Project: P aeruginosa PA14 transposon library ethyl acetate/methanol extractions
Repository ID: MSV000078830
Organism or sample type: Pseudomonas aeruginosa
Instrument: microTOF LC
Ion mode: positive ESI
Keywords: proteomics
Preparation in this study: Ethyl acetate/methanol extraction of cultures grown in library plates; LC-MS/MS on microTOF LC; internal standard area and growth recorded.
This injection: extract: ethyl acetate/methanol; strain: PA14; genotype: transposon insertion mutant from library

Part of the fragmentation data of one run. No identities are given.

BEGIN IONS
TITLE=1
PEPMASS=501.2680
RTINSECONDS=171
70.0663 14
136.0780 15
155.0835 23
183.0890 14
183.1497 12
184.0747 13
226.1310 13
229.1001 68
230.1146 100
233.1309 36
245.1329 19
301.2005 16
337.2271 23
365.2180 16
END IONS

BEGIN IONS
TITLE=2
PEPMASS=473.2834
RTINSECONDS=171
70.0650 7
134.0695 4
183.1501 9
199.1223 5
215.1387 6
217.1326 42
225.0920 5
229.1553 100
230.1597 11
245.1367 17
263.1450 9
279.1263 4
376.2642 8
469.7120 6
END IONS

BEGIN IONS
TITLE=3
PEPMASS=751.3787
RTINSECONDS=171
136.0782 18
169.1312 18
197.1344 19
209.0917 24
233.1299 58
261.1251 66
263.1392 93
326.1709 31
341.6843 22
342.1793 17
360.1948 41
489.2305 100
490.2321 23
751.3752 47
END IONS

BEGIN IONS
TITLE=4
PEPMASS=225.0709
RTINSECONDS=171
120.0441 6
137.0004 7
152.0554 10
153.0513 4
171.0483 7
178.0401 4
179.0629 100
180.0664 29
181.0773 6
190.9956 6
207.0556 33
208.0557 9
END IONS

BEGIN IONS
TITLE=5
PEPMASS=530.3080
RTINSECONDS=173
120.0828 3
127.0890 17
155.0842 34
183.1497 5
217.1362 4
229.1579 100
230.1596 11
245.1300 4
274.1551 4
284.1426 7
302.1522 4
END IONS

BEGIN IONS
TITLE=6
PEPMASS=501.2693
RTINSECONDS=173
70.0662 21
155.0828 56
183.1481 31
204.1366 16
213.0874 29
217.1358 19
230.1149 100
233.1281 27
245.1317 23
252.1327 15
261.1269 28
301.1944 15
337.2272 32
365.2151 18
END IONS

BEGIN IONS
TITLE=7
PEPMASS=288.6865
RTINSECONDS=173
95.0643 6
110.0736 100
111.0725 9
116.0727 17
130.0919 6
137.0971 8
151.1331 6
178.1362 67
179.1383 18
205.1386 6
206.1316 9
223.1574 57
224.1632 16
251.1508 19
END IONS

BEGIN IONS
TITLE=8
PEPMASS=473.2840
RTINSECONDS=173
70.0649 12
120.0788 5
166.0912 7
201.1297 8
212.1259 7
217.1387 17
218.1368 7
229.1556 100
230.1592 6
231.1562 6
245.1346 11
313.6653 5
360.2133 6
387.1799 6
END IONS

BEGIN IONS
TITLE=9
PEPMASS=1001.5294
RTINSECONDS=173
136.0772 14
155.0841 30
183.1531 16
230.1171 82
233.1326 14
245.1290 29
252.1359 30
261.1260 18
337.2237 100
365.2186 70
366.2266 17
440.2520 18
594.3293 60
595.3241 26
END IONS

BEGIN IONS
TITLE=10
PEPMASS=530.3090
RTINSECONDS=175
70.0667 3
120.0841 4
127.0890 19
155.0831 33
183.1478 4
229.1572 100
230.1599 13
274.1537 3
284.1413 5
302.1534 3
END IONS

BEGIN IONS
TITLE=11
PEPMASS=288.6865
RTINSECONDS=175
86.0954 6
95.0625 5
110.0720 100
111.0734 11
116.0725 7
166.0664 6
178.1354 43
179.1362 9
206.1309 7
223.1557 61
224.1561 5
234.1209 5
251.1541 17
252.1513 4
END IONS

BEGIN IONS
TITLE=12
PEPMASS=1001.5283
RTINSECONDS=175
183.1477 24
217.1381 20
230.1152 60
233.1315 27
240.1713 22
252.1313 36
261.1296 23
337.2261 78
338.2258 27
365.2159 87
484.3004 27
594.3282 100
595.3289 24
741.3972 23
END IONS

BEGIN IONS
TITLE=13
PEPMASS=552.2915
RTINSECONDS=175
127.0924 10
155.0839 15
183.1713 13
189.0882 10
211.1468 31
229.1529 51
230.1569 33
244.1341 13
245.1310 10
283.1221 11
342.1388 26
438.2094 12
439.1941 100
440.1938 26
END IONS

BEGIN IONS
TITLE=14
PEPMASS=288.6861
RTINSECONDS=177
93.0456 5
110.0735 100
111.0741 8
134.0763 4
166.1320 4
169.0777 4
178.1337 28
179.1403 7
181.1109 4
193.1384 4
223.1580 31
224.1578 8
234.1273 6
251.1586 12
END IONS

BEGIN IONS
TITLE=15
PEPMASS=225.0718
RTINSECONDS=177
125.0386 4
152.0478 5
153.0428 5
170.0571 3
171.0559 7
178.0417 4
179.0620 100
180.0638 18
192.9818 4
197.0708 6
207.0560 52
208.0626 14
225.0692 14
END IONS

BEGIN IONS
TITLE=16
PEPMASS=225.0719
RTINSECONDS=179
127.0422 9
152.0524 24
170.0572 6
178.0193 7
179.0625 100
180.0645 21
181.0826 7
183.0807 5
197.0764 14
205.1384 5
207.0550 46
208.0609 25
209.0642 7
225.0706 10
END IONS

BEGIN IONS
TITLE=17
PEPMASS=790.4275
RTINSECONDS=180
155.0849 10
217.1365 14
229.1595 40
233.1292 18
240.1670 10
245.1278 14
261.1255 30
286.1793 26
383.2287 100
384.2344 20
408.1982 13
505.2400 14
506.2407 13
530.2911 11
END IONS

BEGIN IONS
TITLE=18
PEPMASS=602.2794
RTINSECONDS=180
71.0713 5
116.0708 13
167.0856 19
168.0810 6
217.1341 100
218.1410 15
229.1544 6
245.1291 58
257.0943 11
258.1015 14
263.1426 5
340.1292 45
341.1331 8
360.1908 13
END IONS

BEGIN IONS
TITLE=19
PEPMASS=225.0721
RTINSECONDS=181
149.0172 3
149.1105 4
151.0391 5
152.0499 24
153.0504 7
171.0646 8
179.0616 100
180.0632 12
181.0810 4
196.1025 4
207.0582 45
207.1336 4
208.0580 6
END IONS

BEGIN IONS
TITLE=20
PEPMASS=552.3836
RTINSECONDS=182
183.1517 66
197.1214 12
211.1461 66
212.1445 21
217.8075 12
229.1586 100
230.1512 15
244.1245 24
306.2147 14
322.1852 15
323.1847 14
324.2206 15
396.2244 13
399.2242 14
END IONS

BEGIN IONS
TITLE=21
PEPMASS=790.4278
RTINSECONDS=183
136.0735 11
155.0822 20
217.1368 17
229.1560 91
233.1315 29
245.1302 10
261.1264 14
286.1784 44
383.2299 100
384.2330 20
408.1980 20
530.2941 20
627.3528 13
790.4178 27
END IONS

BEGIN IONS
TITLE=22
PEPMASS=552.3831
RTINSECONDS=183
183.1516 19
184.1584 6
211.1467 44
212.1500 10
229.1560 100
230.1548 9
244.1248 4
306.2130 6
324.2284 5
332.1377 3
342.2338 3
386.7415 3
552.3778 3
END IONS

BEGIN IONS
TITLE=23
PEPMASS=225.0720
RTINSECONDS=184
152.0522 18
153.0590 6
178.0464 9
179.0625 100
180.0640 24
181.0786 15
197.0768 10
198.0981 6
207.0573 40
208.0592 7
209.0693 4
212.0611 4
END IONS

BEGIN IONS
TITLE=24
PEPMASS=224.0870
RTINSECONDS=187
152.0479 9
153.0491 18
170.0659 5
178.0297 3
179.0621 100
180.0655 27
181.0735 8
196.0877 4
197.0710 3
207.0576 35
208.0605 11
END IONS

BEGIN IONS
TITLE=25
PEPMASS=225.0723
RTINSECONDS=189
125.0386 4
152.0517 20
153.0464 12
170.0654 7
171.0559 9
176.0179 8
177.0426 7
178.0327 5
179.0619 100
180.0589 20
197.0738 14
207.0558 48
208.0624 9
210.1344 6
END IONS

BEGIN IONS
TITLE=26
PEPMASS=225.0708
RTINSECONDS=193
92.0537 7
120.0468 13
139.0068 5
152.0494 13
153.0433 8
169.0617 5
178.0308 15
179.0600 100
180.0680 9
191.0042 5
197.0733 9
207.0580 43
208.0629 11
209.0278 7
END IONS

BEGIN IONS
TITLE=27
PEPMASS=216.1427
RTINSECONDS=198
130.0628 12
158.0508 16
159.0695 100
160.0792 24
186.0507 26
END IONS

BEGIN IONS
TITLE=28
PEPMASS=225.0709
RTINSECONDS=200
143.9489 3
152.0485 16
153.0426 4
171.0527 3
178.0345 4
179.0617 100
180.0643 21
197.0672 4
207.0561 45
208.0559 4
END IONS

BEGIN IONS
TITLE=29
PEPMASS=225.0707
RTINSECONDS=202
129.0480 4
130.0408 5
152.0481 14
153.0453 8
154.0379 6
170.0636 12
171.0578 12
178.0703 4
179.0625 100
180.0651 29
197.0714 7
207.0576 82
208.0607 15
225.0674 12
END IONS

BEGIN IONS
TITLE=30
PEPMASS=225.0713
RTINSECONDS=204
152.0505 12
153.0490 4
171.0562 5
179.0614 100
180.0640 17
197.0704 4
207.0567 29
208.0594 8
END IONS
